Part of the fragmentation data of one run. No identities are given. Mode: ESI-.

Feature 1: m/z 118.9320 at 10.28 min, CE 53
59.014 / 100, 71.014 / 17, 72.993 / 9, 55.019 / 4

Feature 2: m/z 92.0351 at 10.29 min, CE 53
92.035 / 100, 58.648 / 8, 61.165 / 7, 77.752 / 5

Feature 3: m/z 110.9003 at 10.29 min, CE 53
110.901 / 100, 68.492 / 29, 84.667 / 28, 59.239 / 27, 69.744 / 24

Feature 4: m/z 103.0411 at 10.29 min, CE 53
103.041 / 100, 59.014 / 96, 57.034 / 61, 73.030 / 47

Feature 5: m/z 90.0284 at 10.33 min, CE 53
90.028 / 100, 71.396 / 4, 51.681 / 3, 53.774 / 3, 55.445 / 3, 53.642 / 3, 54.412 / 3

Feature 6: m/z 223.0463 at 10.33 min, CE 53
162.310 / 100, 177.043 / 93, 82.471 / 86, 81.315 / 79, 119.236 / 76, 123.942 / 68, 62.940 / 63, 51.363 / 57

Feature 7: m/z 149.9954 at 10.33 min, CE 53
89.024 / 100, 106.006 / 96, 83.709 / 89, 62.822 / 73, 65.210 / 65

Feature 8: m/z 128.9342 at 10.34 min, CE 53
84.944 / 100, 67.019 / 44, 57.035 / 34, 58.945 / 33

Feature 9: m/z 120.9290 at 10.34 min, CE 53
115.557 / 100, 56.964 / 92, 52.880 / 91, 52.855 / 83

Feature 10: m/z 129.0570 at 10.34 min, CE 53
84.944 / 100, 98.201 / 32, 102.828 / 30, 116.986 / 27, 79.272 / 27, 120.370 / 27, 78.247 / 26, 57.232 / 25, 63.766 / 25

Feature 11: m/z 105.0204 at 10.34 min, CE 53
105.020 / 100, 72.993 / 50, 91.977 / 31, 75.009 / 27, 59.014 / 19

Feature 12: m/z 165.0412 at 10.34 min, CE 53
112.625 / 100, 91.975 / 84, 121.752 / 73, 123.399 / 71, 158.516 / 70, 73.916 / 63, 55.230 / 61, 50.538 / 57

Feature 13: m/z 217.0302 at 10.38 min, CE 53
91.977 / 100, 103.867 / 97, 89.025 / 96, 197.120 / 93, 52.042 / 81

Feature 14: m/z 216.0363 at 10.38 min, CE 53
87.095 / 100, 83.636 / 97, 163.386 / 97, 63.471 / 94, 66.061 / 92, 55.145 / 87

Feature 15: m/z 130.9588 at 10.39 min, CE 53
85.066 / 100, 85.030 / 90, 69.035 / 53

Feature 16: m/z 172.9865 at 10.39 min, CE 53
89.025 / 100, 154.949 / 22, 117.906 / 14, 168.066 / 13, 118.149 / 13

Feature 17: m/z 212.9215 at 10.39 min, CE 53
91.977 / 100, 60.563 / 90, 163.966 / 86, 68.603 / 81, 77.877 / 71, 77.660 / 70

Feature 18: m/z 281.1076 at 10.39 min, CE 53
251.098 / 100, 217.111 / 46, 281.109 / 38, 137.085 / 35, 145.045 / 33, 103.879 / 28, 86.120 / 27

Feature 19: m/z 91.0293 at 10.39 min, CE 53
91.029 / 100, 87.579 / 21, 69.981 / 20, 82.209 / 20, 74.007 / 20

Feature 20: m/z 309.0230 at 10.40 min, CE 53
128.893 / 100, 123.132 / 96, 74.066 / 86, 52.046 / 73

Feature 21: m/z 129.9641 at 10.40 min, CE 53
74.025 / 100, 88.041 / 26, 55.004 / 15

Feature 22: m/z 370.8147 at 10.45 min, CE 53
91.974 / 100, 110.579 / 50, 90.245 / 45, 123.780 / 45, 95.910 / 45, 144.250 / 45

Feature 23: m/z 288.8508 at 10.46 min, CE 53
91.974 / 100, 168.003 / 57, 85.116 / 55, 187.995 / 53, 87.097 / 50, 51.032 / 45

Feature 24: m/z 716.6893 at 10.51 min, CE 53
128.961 / 100, 464.804 / 78, 380.846 / 65, 91.973 / 61, 91.978 / 42, 296.883 / 41, 586.635 / 40, 548.762 / 39, 199.967 / 31, 165.840 / 29, 51.064 / 22

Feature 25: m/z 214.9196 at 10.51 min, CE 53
72.126 / 100, 80.247 / 99, 86.585 / 91, 195.378 / 90, 95.523 / 85, 71.540 / 80, 126.873 / 78, 85.503 / 77

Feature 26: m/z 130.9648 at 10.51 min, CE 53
85.067 / 100, 85.030 / 57, 123.067 / 44, 62.885 / 39

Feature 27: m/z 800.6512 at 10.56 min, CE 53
128.961 / 100, 91.976 / 43, 548.763 / 33, 464.804 / 28, 403.937 / 16, 380.846 / 15, 730.010 / 15, 201.034 / 13, 729.500 / 13, 368.296 / 12, 264.180 / 12, 148.071 / 12, 179.856 / 11

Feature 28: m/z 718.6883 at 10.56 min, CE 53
128.961 / 100, 91.974 / 54, 466.803 / 40, 380.845 / 26, 550.764 / 20, 429.474 / 19, 382.843 / 19, 307.003 / 15, 298.880 / 15, 187.006 / 15, 427.323 / 14, 184.027 / 13, 63.889 / 13

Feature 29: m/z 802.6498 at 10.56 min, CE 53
128.961 / 100, 550.765 / 25, 464.808 / 22, 466.804 / 20, 357.740 / 15, 125.892 / 13, 64.958 / 10

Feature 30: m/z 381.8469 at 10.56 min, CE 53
120.795 / 100, 168.335 / 95

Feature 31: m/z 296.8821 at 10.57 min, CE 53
91.974 / 100, 216.729 / 81, 235.626 / 79, 131.882 / 78, 75.838 / 62, 115.660 / 61, 50.779 / 58, 79.327 / 57, 58.638 / 53, 50.986 / 53

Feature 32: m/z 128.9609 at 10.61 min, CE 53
106.118 / 100, 101.690 / 91, 103.805 / 91, 54.750 / 85, 59.746 / 82, 50.014 / 72

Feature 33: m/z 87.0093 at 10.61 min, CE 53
87.009 / 100, 72.993 / 9, 61.940 / 8, 52.035 / 7, 52.026 / 6

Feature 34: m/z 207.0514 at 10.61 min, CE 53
91.978 / 100, 91.972 / 91, 161.048 / 85, 180.904 / 58, 162.071 / 49, 94.902 / 44, 68.008 / 43, 121.064 / 42

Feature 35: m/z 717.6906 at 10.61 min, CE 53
91.973 / 100, 253.741 / 28, 643.617 / 28, 417.146 / 28, 526.194 / 27, 272.001 / 25, 410.220 / 25, 128.960 / 25, 84.928 / 24, 63.040 / 23, 112.034 / 23

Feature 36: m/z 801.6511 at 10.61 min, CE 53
128.961 / 100, 91.975 / 55, 298.426 / 30, 114.024 / 24, 66.846 / 20

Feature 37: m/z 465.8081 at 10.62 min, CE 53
212.795 / 100, 183.525 / 88, 279.665 / 86, 169.144 / 86, 117.361 / 83, 210.431 / 82, 67.026 / 70, 89.151 / 69

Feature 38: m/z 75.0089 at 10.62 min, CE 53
75.009 / 100, 72.993 / 7, 53.782 / 5, 52.100 / 4, 50.642 / 4

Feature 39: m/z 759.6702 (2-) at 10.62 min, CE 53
1324.935 / 100, 962.316 / 77, 503.225 / 75, 143.308 / 74, 355.588 / 70, 185.328 / 67, 138.498 / 67, 117.542 / 62, 144.903 / 62

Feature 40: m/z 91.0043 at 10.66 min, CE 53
74.676 / 100

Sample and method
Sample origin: Rattus norvegicus
MS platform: Thermo Q Exactive Orbitrap
Study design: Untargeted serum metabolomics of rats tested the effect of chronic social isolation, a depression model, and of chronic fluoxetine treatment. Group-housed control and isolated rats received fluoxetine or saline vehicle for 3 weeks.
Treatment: fluoxetine
Health: control (group housed)
Material: serum
Dose: 15 mg/kg/day
Time: 3 weeks treatment
Study: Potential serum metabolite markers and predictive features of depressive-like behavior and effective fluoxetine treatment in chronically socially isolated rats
